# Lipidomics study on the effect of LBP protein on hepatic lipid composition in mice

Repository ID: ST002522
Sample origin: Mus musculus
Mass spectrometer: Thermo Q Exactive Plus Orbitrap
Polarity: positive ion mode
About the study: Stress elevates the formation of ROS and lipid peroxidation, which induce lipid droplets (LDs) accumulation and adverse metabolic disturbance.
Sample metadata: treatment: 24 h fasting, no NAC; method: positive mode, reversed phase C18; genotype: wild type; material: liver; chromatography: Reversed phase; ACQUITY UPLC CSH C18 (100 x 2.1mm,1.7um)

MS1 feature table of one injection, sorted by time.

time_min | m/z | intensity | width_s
18.10 | 922.915 | 4.1e6 | 6
18.12 | 1097.022 | 1.3e7 | 4
18.12 | 793.684 | 1.2e7 | 5
18.12 | 1049.925 | 1.1e7 | 5
18.12 | 1071.008 | 5.4e6 | 5
18.12 | 1273.101 | 1.3e6 | 6
18.14 | 1173.049 | 1.6e6 | 6
18.14 | 301.229 | 1.3e6 | 35
18.14 | 967.850 | 9.9e5 | 32
18.16 | 921.772 | 1.2e7 | 5
18.16 | 948.800 | 9.5e6 | 6
18.16 | 946.784 | 9.4e6 | 6
18.16 | 806.568 | 5.7e6 | 5
18.16 | 944.770 | 5.7e6 | 6
18.16 | 782.568 | 4.6e6 | 5
18.16 | 768.553 | 4.0e6 | 5
18.16 | 888.801 | 3.1e6 | 5
18.16 | 786.599 | 2.8e6 | 5
18.16 | 759.571 | 2.7e6 | 7
18.16 | 918.754 | 2.6e6 | 5
18.16 | 810.599 | 2.5e6 | 6
18.16 | 845.742 | 2.4e6 | 6
18.16 | 953.833 | 2.3e6 | 5
18.16 | 886.784 | 2.3e6 | 6
18.16 | 869.742 | 2.3e6 | 5
18.16 | 834.600 | 2.3e6 | 5
18.16 | 864.800 | 2.0e6 | 169
18.16 | 792.552 | 1.9e6 | 5
18.16 | 764.523 | 1.9e6 | 46
18.16 | 787.667 | 1.8e6 | 6
18.16 | 915.818 | 1.7e6 | 18
18.16 | 813.686 | 1.6e6 | 5
18.16 | 974.813 | 1.6e6 | 7
18.16 | 860.769 | 1.5e6 | 7
18.16 | 815.698 | 1.5e6 | 6
18.16 | 761.587 | 1.3e6 | 5
18.16 | 972.799 | 1.3e6 | 6
18.16 | 977.836 | 1.1e6 | 9
18.16 | 970.785 | 1.1e6 | 7
18.20 | 1329.231 | 9.7e6 | 4
18.20 | 1111.035 | 5.1e6 | 5
18.20 | 1085.019 | 2.4e6 | 5
18.22 | 1092.967 | 8.6e6 | 5
18.22 | 1177.063 | 3.8e6 | 6
18.22 | 1163.048 | 1.2e6 | 9
18.25 | 1049.925 | 4.8e6 | 5
18.25 | 266.734 | 1.1e6 | 16
18.27 | 948.892 | 8.3e6 | 133
18.27 | 1314.220 | 6.1e6 | 5
18.27 | 946.876 | 5.2e6 | 144
18.27 | 269.226 | 5.1e6 | 5
18.27 | 333.058 | 3.7e6 | 5
18.27 | 332.807 | 3.6e6 | 5
18.27 | 274.273 | 2.6e6 | 159
18.27 | 1209.144 | 2.4e6 | 4
18.27 | 1195.126 | 1.6e6 | 5
18.27 | 1073.020 | 1.5e6 | 8
18.27 | 332.820 | 1.3e6 | 5
18.27 | 391.283 | 1.0e6 | 134
18.29 | 1125.051 | 1.6e7 | 5
18.29 | 1099.035 | 9.8e6 | 5
18.29 | 1180.079 | 3.5e6 | 5
18.29 | 1077.956 | 1.4e6 | 11
18.29 | 1183.130 | 9.8e5 | 5
18.33 | 1080.967 | 2.2e6 | 7
18.33 | 1558.406 | 1.5e6 | 9
18.33 | 1628.487 | 1.2e6 | 5
18.35 | 1113.051 | 2.5e6 | 5
18.35 | 1140.071 | 2.3e6 | 5
18.38 | 1397.294 | 2.7e6 | 4
18.40 | 1094.983 | 1.5e7 | 5
18.40 | 1165.061 | 3.0e6 | 12
18.42 | 1153.083 | 1.1e7 | 5
18.42 | 1127.066 | 8.9e6 | 5
18.42 | 1101.051 | 3.6e6 | 5
18.42 | 1382.283 | 2.5e6 | 4
18.42 | 350.073 | 1.6e6 | 4
18.42 | 1237.175 | 1.4e6 | 5
18.42 | 1211.161 | 1.3e6 | 5
18.42 | 972.891 | 1.2e6 | 34
18.46 | 1625.467 | 1.8e6 | 7
18.48 | 1167.094 | 1.3e6 | 12
18.48 | 1141.082 | 1.2e6 | 8
18.53 | 1609.473 | 1.0e6 | 8
18.55 | 1155.098 | 4.1e6 | 5
18.55 | 1181.114 | 4.1e6 | 5
18.55 | 1129.082 | 2.3e6 | 5
18.58 | 1207.127 | 2.1e6 | 5
18.60 | 1345.224 | 1.3e6 | 5
18.64 | 1321.229 | 2.0e6 | 4
18.64 | 1541.407 | 1.5e6 | 7
18.69 | 1209.144 | 2.5e6 | 5
18.69 | 1183.127 | 2.1e6 | 5
18.71 | 1535.434 | 4.6e6 | 5
18.73 | 1413.288 | 1.1e6 | 4
18.78 | 1479.336 | 1.7e6 | 4
18.80 | 1389.289 | 6.9e6 | 5
18.82 | 1505.351 | 2.3e6 | 5
18.82 | 1237.175 | 1.1e6 | 5
18.82 | 893.835 | 9.8e5 | 127
18.84 | 1455.335 | 2.3e6 | 7
18.84 | 1604.501 | 1.7e6 | 4
18.89 | 1481.350 | 3.3e6 | 5
18.93 | 1547.398 | 5.3e6 | 5
18.93 | 1366.293 | 2.3e6 | 5
18.93 | 1391.303 | 2.2e6 | 5
18.96 | 1573.414 | 7.4e6 | 5
18.96 | 1431.335 | 1.7e6 | 5
18.96 | 1365.288 | 1.6e6 | 8
19.00 | 1523.398 | 6.1e6 | 5
19.05 | 1549.413 | 1.0e7 | 5
19.07 | 1615.461 | 4.7e6 | 5
19.09 | 1459.365 | 9.7e6 | 7
19.09 | 301.229 | 1.2e6 | 9
19.11 | 1433.351 | 1.0e7 | 5
19.11 | 1641.475 | 5.5e6 | 5
19.11 | 1499.398 | 5.5e6 | 5
19.11 | 1553.433 | 1.7e6 | 8
19.11 | 381.598 | 1.2e6 | 5
19.11 | 381.348 | 1.1e6 | 5
19.15 | 1591.460 | 4.4e6 | 7
19.20 | 1617.475 | 8.0e6 | 5
19.22 | 1684.524 | 1.4e6 | 4
19.26 | 1567.461 | 3.6e6 | 5
19.26 | 1709.540 | 1.1e6 | 5
19.29 | 946.784 | 1.8e7 | 5
19.29 | 928.829 | 1.6e7 | 5
19.29 | 948.799 | 1.6e7 | 5
19.29 | 894.753 | 1.5e7 | 5
19.29 | 636.556 | 1.1e7 | 5
19.29 | 944.770 | 1.1e7 | 5
19.29 | 950.812 | 1.0e7 | 5
19.29 | 956.862 | 9.9e6 | 5
19.29 | 844.737 | 8.2e6 | 5
19.29 | 634.540 | 8.0e6 | 5
19.29 | 944.861 | 7.0e6 | 5
19.29 | 575.502 | 6.6e6 | 5
19.29 | 868.740 | 6.5e6 | 5
19.29 | 904.754 | 6.4e6 | 5
19.29 | 610.540 | 6.4e6 | 5
19.29 | 952.828 | 6.1e6 | 5
19.29 | 982.877 | 6.0e6 | 6
19.29 | 890.776 | 5.6e6 | 9
19.29 | 931.848 | 5.5e6 | 5
19.29 | 806.569 | 5.0e6 | 5
19.29 | 942.848 | 4.9e6 | 5
19.29 | 601.518 | 4.8e6 | 5
19.29 | 820.737 | 4.6e6 | 6
19.29 | 918.755 | 4.6e6 | 5
19.29 | 764.573 | 4.3e6 | 174
19.29 | 822.753 | 4.1e6 | 5
19.29 | 954.844 | 4.0e6 | 5
19.29 | 968.862 | 3.9e6 | 5
19.29 | 928.756 | 3.9e6 | 6
19.29 | 663.453 | 3.6e6 | 118
19.29 | 980.863 | 3.5e6 | 5
19.29 | 760.581 | 3.5e6 | 5
19.29 | 970.877 | 3.5e6 | 5
19.29 | 638.571 | 3.4e6 | 5
19.29 | 269.226 | 3.3e6 | 5
19.29 | 985.898 | 3.3e6 | 5
19.29 | 947.880 | 3.3e6 | 144
19.29 | 930.771 | 3.2e6 | 8
19.29 | 888.800 | 3.2e6 | 5
19.29 | 786.599 | 3.0e6 | 5
19.29 | 862.785 | 2.8e6 | 52
19.29 | 603.534 | 2.8e6 | 5
19.29 | 886.784 | 2.7e6 | 5
19.29 | 810.599 | 2.7e6 | 5
19.29 | 918.847 | 2.7e6 | 156
19.29 | 932.785 | 2.6e6 | 9
19.29 | 860.770 | 2.5e6 | 5
19.29 | 890.817 | 2.4e6 | 165
19.29 | 916.831 | 2.3e6 | 5
19.29 | 818.722 | 2.2e6 | 6
19.29 | 966.848 | 2.2e6 | 5
19.29 | 218.693 | 2.2e6 | 5
19.29 | 658.540 | 2.2e6 | 9
19.29 | 662.571 | 2.1e6 | 25
19.29 | 974.814 | 2.1e6 | 6
19.29 | 892.790 | 2.1e6 | 10
19.29 | 842.722 | 2.1e6 | 6
19.29 | 892.736 | 1.9e6 | 6
19.29 | 968.768 | 1.9e6 | 8
19.29 | 612.555 | 1.9e6 | 9
19.29 | 976.832 | 1.9e6 | 5
19.29 | 970.783 | 1.9e6 | 6
19.29 | 972.799 | 1.9e6 | 6
19.29 | 337.273 | 1.8e6 | 5
19.29 | 914.816 | 1.8e6 | 6
19.29 | 313.273 | 1.8e6 | 197
19.29 | 218.189 | 1.7e6 | 6
19.29 | 978.845 | 1.7e6 | 6
19.29 | 987.911 | 1.6e6 | 6
19.29 | 224.692 | 1.5e6 | 6
19.29 | 660.555 | 1.5e6 | 6
19.29 | 816.706 | 1.5e6 | 6
19.29 | 942.748 | 1.5e6 | 8
19.29 | 769.556 | 1.5e6 | 5
19.29 | 1006.877 | 1.4e6 | 6
